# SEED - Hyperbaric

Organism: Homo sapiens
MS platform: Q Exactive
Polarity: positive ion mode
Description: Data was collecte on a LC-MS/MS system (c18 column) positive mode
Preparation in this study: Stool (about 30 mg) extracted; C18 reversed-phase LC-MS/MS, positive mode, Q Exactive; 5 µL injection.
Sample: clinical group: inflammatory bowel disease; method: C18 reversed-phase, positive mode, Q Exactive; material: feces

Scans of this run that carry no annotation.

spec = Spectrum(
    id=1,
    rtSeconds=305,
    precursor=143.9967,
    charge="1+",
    productMz=[79.0180, 88.0232, 84.9598, 121.9662, 70.0128, 56.9653, 102.9702, 122.0192, 120.9809, 62.9294],
    rel=[1.000, 0.631, 0.406, 0.291, 0.112, 0.112, 0.102, 0.092, 0.050, 0.046]
)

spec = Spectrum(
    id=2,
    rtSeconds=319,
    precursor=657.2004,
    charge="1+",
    productMz=[616.1776, 557.1643, 617.1802, 89.0598, 558.1675, 498.1525],
    rel=[1.000, 0.322, 0.195, 0.070, 0.050, 0.048]
)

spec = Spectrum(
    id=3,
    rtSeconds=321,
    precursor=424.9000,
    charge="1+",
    productMz=[90.9766, 220.9348, 288.9215, 85.0285, 86.0967],
    rel=[1.000, 0.729, 0.369, 0.042, 0.030]
)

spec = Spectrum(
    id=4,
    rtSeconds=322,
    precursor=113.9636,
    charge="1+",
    productMz=[71.0294, 72.9374, 80.0345, 90.9477, 100.0245, 96.0809, 113.9639, 108.9582, 68.0497, 91.0012, 62.0242],
    rel=[1.000, 0.337, 0.249, 0.164, 0.060, 0.052, 0.048, 0.045, 0.044, 0.043, 0.036]
)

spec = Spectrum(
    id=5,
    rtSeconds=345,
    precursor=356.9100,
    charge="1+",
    productMz=[90.9766, 220.9348, 288.9215],
    rel=[1.000, 0.612, 0.238]
)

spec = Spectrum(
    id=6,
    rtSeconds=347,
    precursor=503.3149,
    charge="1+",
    productMz=[266.2841, 90.9767, 485.3071, 202.0172, 69.0703, 220.9338, 220.0285, 284.2925, 97.1009, 237.0551, 219.0435, 55.0550, 267.2870, 141.8612, 83.0854],
    rel=[1.000, 0.304, 0.258, 0.090, 0.085, 0.081, 0.066, 0.063, 0.049, 0.047, 0.047, 0.044, 0.043, 0.042, 0.041]
)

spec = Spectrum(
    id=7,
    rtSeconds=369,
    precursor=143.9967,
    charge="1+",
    productMz=[79.0180, 88.0232, 121.9661, 84.9598, 70.0128, 56.9652, 62.9294, 102.9702],
    rel=[1.000, 0.608, 0.343, 0.186, 0.108, 0.103, 0.050, 0.046]
)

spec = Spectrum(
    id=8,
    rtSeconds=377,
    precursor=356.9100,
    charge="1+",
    productMz=[90.9766, 220.9347, 288.9214],
    rel=[1.000, 0.650, 0.241]
)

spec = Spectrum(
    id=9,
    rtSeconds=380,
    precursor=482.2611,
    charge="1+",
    productMz=[421.2091, 167.9797, 482.2616, 124.9375, 62.9821, 422.2116, 104.1070, 185.9905],
    rel=[1.000, 0.776, 0.446, 0.180, 0.104, 0.093, 0.057, 0.035]
)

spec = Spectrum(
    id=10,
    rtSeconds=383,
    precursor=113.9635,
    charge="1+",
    productMz=[71.0294, 80.0345, 72.9374, 90.9476, 100.0243, 91.0010, 99.0060, 68.0498, 96.0807, 90.0007, 79.0544],
    rel=[1.000, 0.247, 0.183, 0.073, 0.054, 0.047, 0.047, 0.036, 0.036, 0.032, 0.031]
)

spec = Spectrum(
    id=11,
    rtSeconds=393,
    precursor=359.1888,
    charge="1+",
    productMz=[341.1792, 359.1910, 342.1827, 163.0745, 90.9768, 56.9654, 105.0338, 239.8676],
    rel=[1.000, 0.251, 0.209, 0.110, 0.064, 0.053, 0.052, 0.041]
)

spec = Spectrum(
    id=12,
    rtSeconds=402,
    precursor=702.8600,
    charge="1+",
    productMz=[226.9516, 158.9642, 90.9766, 89.0598, 362.9288, 294.9389, 216.1882, 248.1463],
    rel=[1.000, 0.675, 0.551, 0.086, 0.078, 0.052, 0.043, 0.040]
)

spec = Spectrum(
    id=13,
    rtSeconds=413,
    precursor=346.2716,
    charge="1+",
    productMz=[346.2722, 80.9480, 90.9766, 220.9347, 278.8915, 129.9874, 64.9776, 174.1271, 304.2563, 85.1158],
    rel=[1.000, 0.230, 0.224, 0.027, 0.017, 0.016, 0.014, 0.014, 0.012, 0.012]
)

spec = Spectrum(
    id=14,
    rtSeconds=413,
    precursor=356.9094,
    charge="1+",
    productMz=[90.9767, 220.9348, 288.9217, 158.9642],
    rel=[1.000, 0.718, 0.247, 0.038]
)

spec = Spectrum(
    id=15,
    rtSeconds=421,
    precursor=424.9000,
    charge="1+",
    productMz=[90.9766, 220.9347, 288.9215, 158.9636],
    rel=[1.000, 0.702, 0.344, 0.034]
)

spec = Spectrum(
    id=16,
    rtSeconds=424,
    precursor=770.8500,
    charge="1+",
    productMz=[226.9518, 158.9642, 90.9767, 89.0598, 430.9133, 589.1206, 431.1863, 609.4094, 695.4854, 398.6519, 143.1225, 52.0208],
    rel=[1.000, 0.695, 0.509, 0.059, 0.052, 0.052, 0.047, 0.046, 0.046, 0.045, 0.034, 0.034]
)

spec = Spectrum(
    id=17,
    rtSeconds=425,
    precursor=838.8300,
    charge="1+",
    productMz=[226.9515, 158.9641, 90.9765, 362.9252, 430.9127, 294.9371, 368.9601, 526.2745],
    rel=[1.000, 0.533, 0.364, 0.187, 0.088, 0.077, 0.048, 0.043]
)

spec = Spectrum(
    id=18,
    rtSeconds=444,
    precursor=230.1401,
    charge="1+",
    productMz=[230.1400, 148.0869, 86.0966, 116.0704, 217.0873, 184.8892, 100.9630],
    rel=[1.000, 0.117, 0.095, 0.071, 0.055, 0.054, 0.047]
)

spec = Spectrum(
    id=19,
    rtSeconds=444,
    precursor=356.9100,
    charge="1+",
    productMz=[90.9767, 220.9347, 288.9216],
    rel=[1.000, 0.595, 0.183]
)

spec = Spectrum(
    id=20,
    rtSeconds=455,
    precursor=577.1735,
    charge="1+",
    productMz=[373.2119, 374.2161, 90.9766, 158.9640],
    rel=[1.000, 0.146, 0.137, 0.031]
)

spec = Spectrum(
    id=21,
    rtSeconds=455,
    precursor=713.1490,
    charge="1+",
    productMz=[373.2121, 90.9765, 374.2151, 226.9521, 158.9637, 441.1990, 149.8346, 107.1119, 164.1322, 378.3579, 487.2788, 350.0650],
    rel=[1.000, 0.205, 0.120, 0.115, 0.062, 0.051, 0.033, 0.032, 0.032, 0.031, 0.031, 0.031]
)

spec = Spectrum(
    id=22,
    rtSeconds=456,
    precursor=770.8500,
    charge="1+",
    productMz=[226.9518, 158.9642, 90.9767, 362.9260, 430.9157, 197.0075],
    rel=[1.000, 0.629, 0.604, 0.184, 0.050, 0.030]
)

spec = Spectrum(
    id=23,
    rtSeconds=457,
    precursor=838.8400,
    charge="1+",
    productMz=[226.9516, 158.9641, 90.9766, 362.9260, 430.9120, 751.0846, 754.8041, 762.8842, 392.9011, 442.3023, 733.7508, 67.8850, 119.8851, 53.9336, 131.1001, 64.0051],
    rel=[1.000, 0.565, 0.447, 0.154, 0.073, 0.047, 0.046, 0.044, 0.044, 0.041, 0.041, 0.039, 0.038, 0.036, 0.035, 0.034]
)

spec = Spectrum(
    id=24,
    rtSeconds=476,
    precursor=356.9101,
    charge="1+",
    productMz=[90.9767, 220.9352, 288.9222, 322.8922, 138.8882, 54.9521],
    rel=[1.000, 0.660, 0.222, 0.064, 0.063, 0.044]
)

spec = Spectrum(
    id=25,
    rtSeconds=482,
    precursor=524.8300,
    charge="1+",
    productMz=[184.8885, 252.8761, 320.8630, 270.2325, 277.3396, 329.9388, 316.0820, 168.0952, 92.8718],
    rel=[1.000, 0.534, 0.256, 0.074, 0.061, 0.060, 0.057, 0.055, 0.054]
)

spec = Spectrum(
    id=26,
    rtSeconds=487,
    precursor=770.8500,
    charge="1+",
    productMz=[226.9519, 158.9644, 90.9768, 362.9267, 430.9153, 92.9341],
    rel=[1.000, 0.533, 0.447, 0.108, 0.040, 0.030]
)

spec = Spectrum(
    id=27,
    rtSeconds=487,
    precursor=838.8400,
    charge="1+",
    productMz=[226.9521, 90.9769, 158.9637, 362.9254, 602.2166, 657.6256, 125.9312, 59.0136],
    rel=[1.000, 0.361, 0.345, 0.084, 0.060, 0.051, 0.049, 0.035]
)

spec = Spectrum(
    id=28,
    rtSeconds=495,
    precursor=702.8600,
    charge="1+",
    productMz=[226.9517, 158.9643, 90.9766, 362.9253, 294.9380],
    rel=[1.000, 0.533, 0.480, 0.160, 0.032]
)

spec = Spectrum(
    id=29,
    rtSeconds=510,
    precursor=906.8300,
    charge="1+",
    productMz=[226.9520, 158.9642, 90.9766, 362.9266, 874.1040, 737.5732, 259.2467, 498.8891, 193.8906, 446.4687, 70.0295, 94.0666],
    rel=[1.000, 0.645, 0.365, 0.109, 0.077, 0.060, 0.054, 0.054, 0.053, 0.053, 0.047, 0.044]
)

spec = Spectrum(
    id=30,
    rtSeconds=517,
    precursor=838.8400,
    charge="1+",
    productMz=[226.9519, 158.9644, 90.9768, 362.9275, 430.9162, 835.8745, 312.2907, 344.9042, 201.8721],
    rel=[1.000, 0.598, 0.457, 0.198, 0.075, 0.043, 0.037, 0.037, 0.036]
)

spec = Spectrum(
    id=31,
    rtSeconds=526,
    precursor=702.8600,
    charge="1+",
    productMz=[226.9518, 158.9643, 90.9767, 362.9269, 294.9389],
    rel=[1.000, 0.549, 0.484, 0.090, 0.042]
)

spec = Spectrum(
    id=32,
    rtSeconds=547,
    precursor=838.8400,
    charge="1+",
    productMz=[226.9518, 158.9642, 90.9767, 362.9265, 535.7927, 92.9042, 74.0502],
    rel=[1.000, 0.443, 0.319, 0.077, 0.044, 0.041, 0.037]
)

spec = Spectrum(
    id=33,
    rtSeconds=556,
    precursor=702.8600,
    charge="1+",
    productMz=[226.9516, 158.9643, 90.9767, 362.9269, 294.9385, 472.3069, 645.0916, 243.8638, 72.9200],
    rel=[1.000, 0.517, 0.469, 0.154, 0.047, 0.037, 0.035, 0.034, 0.030]
)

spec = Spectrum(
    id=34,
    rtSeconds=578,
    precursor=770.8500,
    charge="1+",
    productMz=[226.9517, 90.9766, 158.9640, 362.9287, 226.2827, 538.8513, 176.1818, 143.1423],
    rel=[1.000, 0.269, 0.262, 0.063, 0.049, 0.045, 0.042, 0.041]
)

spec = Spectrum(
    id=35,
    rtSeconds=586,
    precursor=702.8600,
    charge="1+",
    productMz=[226.9515, 158.9640, 90.9765, 362.9269, 175.0596, 100.0395, 71.9652, 118.9801],
    rel=[1.000, 0.591, 0.491, 0.094, 0.072, 0.063, 0.056, 0.054]
)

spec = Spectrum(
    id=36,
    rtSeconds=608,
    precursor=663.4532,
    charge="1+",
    productMz=[495.2650, 439.2046, 383.1402, 551.3272, 327.0784, 496.2704, 57.0703, 607.3904, 268.3300, 423.1064, 177.9449],
    rel=[1.000, 0.551, 0.515, 0.443, 0.182, 0.161, 0.158, 0.108, 0.086, 0.085, 0.079]
)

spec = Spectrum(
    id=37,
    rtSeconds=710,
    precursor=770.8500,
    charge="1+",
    productMz=[226.9516, 158.9642, 90.9766, 362.9266, 430.9137, 294.9385],
    rel=[1.000, 0.568, 0.518, 0.153, 0.055, 0.038]
)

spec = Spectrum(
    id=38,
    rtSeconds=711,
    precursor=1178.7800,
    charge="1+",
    productMz=[226.9517, 158.9642, 90.9766, 362.9255, 430.9144],
    rel=[1.000, 0.445, 0.375, 0.143, 0.090]
)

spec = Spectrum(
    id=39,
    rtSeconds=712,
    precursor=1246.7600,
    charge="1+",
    productMz=[226.9516, 158.9642, 90.9768, 362.9271, 864.6128, 430.9106, 1165.0953, 1091.9875, 979.2216, 1093.9332, 393.9479, 558.7106, 227.9551, 150.0770],
    rel=[1.000, 0.411, 0.400, 0.081, 0.055, 0.053, 0.049, 0.047, 0.046, 0.045, 0.044, 0.043, 0.039, 0.034]
)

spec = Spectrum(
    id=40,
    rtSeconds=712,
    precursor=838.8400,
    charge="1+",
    productMz=[226.9517, 158.9642, 90.9767, 362.9260, 430.9122, 294.9385],
    rel=[1.000, 0.513, 0.445, 0.144, 0.114, 0.045]
)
